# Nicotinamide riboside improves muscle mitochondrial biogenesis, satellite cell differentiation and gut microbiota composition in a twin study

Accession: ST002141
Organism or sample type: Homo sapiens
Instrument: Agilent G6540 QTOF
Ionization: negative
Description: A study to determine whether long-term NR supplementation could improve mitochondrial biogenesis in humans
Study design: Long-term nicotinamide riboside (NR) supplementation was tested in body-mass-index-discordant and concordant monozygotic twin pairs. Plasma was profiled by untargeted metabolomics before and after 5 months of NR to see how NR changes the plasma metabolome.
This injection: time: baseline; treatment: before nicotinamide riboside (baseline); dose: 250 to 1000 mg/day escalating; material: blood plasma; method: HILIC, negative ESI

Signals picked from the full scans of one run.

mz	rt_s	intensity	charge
256.986	8	1.3e3	-
567.003	11	1.4e3	-
318.990	13	1.3e3	-
1205.241	24	1.9e3	-
1085.231	25	7.3e4	1
1149.243	25	5.9e4	1
1213.256	25	4.9e4	1
1277.268	25	3.9e4	1
1341.281	25	3.2e4	1
1405.294	25	2.7e4	1
1469.307	25	2.2e4	1
1533.319	25	1.5e4	1
1597.332	25	1.2e4	1
1217.229	25	4.4e3	-
1319.281	25	4.4e3	-
1255.268	25	3.9e3	-
1383.295	25	2.7e3	-
1511.320	25	1.9e3	-
1575.333	25	1.8e3	-
765.168	26	2.1e5	1
701.156	26	2.1e5	1
829.181	26	1.7e5	1
637.143	26	1.6e5	1
893.194	26	1.4e5	1
957.206	26	1.0e5	1
1021.218	26	8.5e4	1
573.130	26	6.8e4	1
743.168	26	1.8e4	-
807.180	26	1.5e4	1
871.193	26	1.2e4	-
935.205	26	1.1e4	-
729.185	26	8.1e3	-
999.218	26	7.9e3	1
665.171	26	7.6e3	-
793.197	26	6.9e3	-
857.209	26	6.9e3	-
1063.233	26	6.4e3	-
955.191	26	6.0e3	-
921.221	26	5.7e3	-
1019.201	26	5.6e3	-
763.152	26	5.6e3	-
699.139	26	5.3e3	-
1127.242	26	5.3e3	1
985.233	26	5.0e3	-
1191.256	26	4.8e3	-
1049.248	26	4.7e3	-
1083.216	26	4.0e3	-
1113.257	26	2.8e3	-
679.154	26	1.6e4	1
615.141	26	1.5e4	-
509.117	26	1.0e4	-
551.128	26	9.4e3	-
634.997	26	1.4e3	-
583.257	27	4.8e4	1
575.467	27	1.9e4	-
573.452	27	1.8e4	-
162.983	27	3.5e3	-
293.176	27	2.2e3	-
499.003	27	2.0e3	-
547.001	27	1.8e3	-
396.997	27	1.8e3	-
380.995	27	1.7e3	-
455.002	27	1.7e3	-
434.996	27	1.6e3	-
531.001	27	1.6e3	-
613.007	27	1.5e3	-
284.998	27	1.5e3	-
462.999	27	1.5e3	-
561.004	27	1.4e3	-
569.001	27	1.4e3	-
564.999	27	1.4e3	-
575.001	27	1.4e3	-
855.011	27	1.3e3	-
595.494	27	3.1e4	1
593.479	27	2.9e4	1
591.462	27	1.2e4	-
276.993	27	3.1e3	-
226.993	27	2.8e3	-
326.991	27	2.8e3	-
144.992	27	2.3e3	-
341.001	27	2.1e3	-
416.998	27	2.1e3	-
291.000	27	2.0e3	-
505.005	27	1.9e3	-
306.999	27	1.7e3	-
555.005	27	1.7e3	-
442.996	27	1.7e3	-
683.004	27	1.6e3	-
566.997	27	1.6e3	-
230.988	27	1.6e3	-
430.998	27	1.5e3	-
394.993	27	1.5e3	-
637.004	27	1.5e3	-
317.000	27	1.5e3	-
589.003	27	1.5e3	-
524.998	27	1.5e3	-
338.995	27	1.5e3	-
581.002	27	1.5e3	-
709.004	27	1.4e3	-
576.998	27	1.4e3	-
704.996	27	1.4e3	-
424.990	27	1.4e3	-
497.001	27	1.3e3	-
526.998	27	1.3e3	-
681.000	27	1.3e3	-
493.000	27	1.3e3	-
675.007	27	1.3e3	-
308.998	28	3.2e3	-
194.989	28	3.1e3	-
432.998	28	2.5e3	-
368.995	28	2.3e3	-
334.996	28	2.2e3	-
291.004	28	1.9e3	-
386.995	28	1.9e3	-
476.997	28	1.9e3	-
394.988	28	1.9e3	-
465.001	28	1.8e3	-
518.999	28	1.8e3	-
318.988	28	1.8e3	-
516.998	28	1.8e3	-
405.000	28	1.8e3	-
366.999	28	1.7e3	-
484.996	28	1.7e3	-
352.995	28	1.7e3	-
535.003	28	1.6e3	-
406.998	28	1.6e3	-
460.995	28	1.6e3	-
612.998	28	1.6e3	-
474.995	28	1.6e3	-
605.007	28	1.6e3	-
631.003	28	1.6e3	-
286.995	28	1.6e3	-
595.001	28	1.6e3	-
544.994	28	1.6e3	-
418.992	28	1.6e3	-
280.987	28	1.6e3	-
320.992	28	1.5e3	-
388.996	28	1.5e3	-
663.004	28	1.5e3	-
364.999	28	1.5e3	-
478.994	28	1.5e3	-
488.996	28	1.5e3	-
528.998	28	1.5e3	-
559.000	28	1.5e3	-
607.001	28	1.5e3	-
611.002	28	1.4e3	-
667.001	28	1.4e3	-
645.001	28	1.4e3	-
785.003	28	1.4e3	-
520.997	28	1.4e3	-
470.999	28	1.4e3	-
250.993	28	1.4e3	-
288.999	28	1.3e3	-
619.000	28	1.3e3	-
795.003	28	1.3e3	-
259.000	29	2.4e3	-
423.002	29	2.4e3	-
262.994	29	2.4e3	-
294.985	29	2.3e3	-
356.996	29	2.1e3	-
494.993	29	1.9e3	-
514.998	29	1.8e3	-
614.997	29	1.8e3	-
436.998	29	1.7e3	-
458.994	29	1.7e3	-
402.995	29	1.6e3	-
537.001	29	1.6e3	-
647.004	29	1.6e3	-
563.000	29	1.6e3	-
428.995	29	1.6e3	-
540.999	29	1.5e3	-
274.994	29	1.5e3	-
272.993	29	1.5e3	-
370.997	29	1.5e3	-
130.992	29	1.5e3	-
545.000	29	1.4e3	-
671.001	29	1.4e3	-
600.998	29	1.4e3	-
570.997	29	1.4e3	-
582.999	29	1.4e3	-
763.000	29	1.3e3	-
584.999	29	1.3e3	-
723.004	29	1.3e3	-
811.000	29	1.3e3	-
373.002	29	1.7e3	-
483.000	29	1.7e3	-
346.998	29	1.6e3	-
392.993	29	1.5e3	-
438.997	29	1.5e3	-
507.000	29	1.4e3	-
286.989	29	1.4e3	-
753.005	29	1.3e3	-
447.000	29	1.3e3	-
629.003	29	1.3e3	-
410.997	29	1.3e3	-
640.999	30	1.4e3	-
203.001	30	3.7e3	-
400.994	30	1.6e3	-
546.994	30	1.3e3	-
288.995	31	1.4e3	-
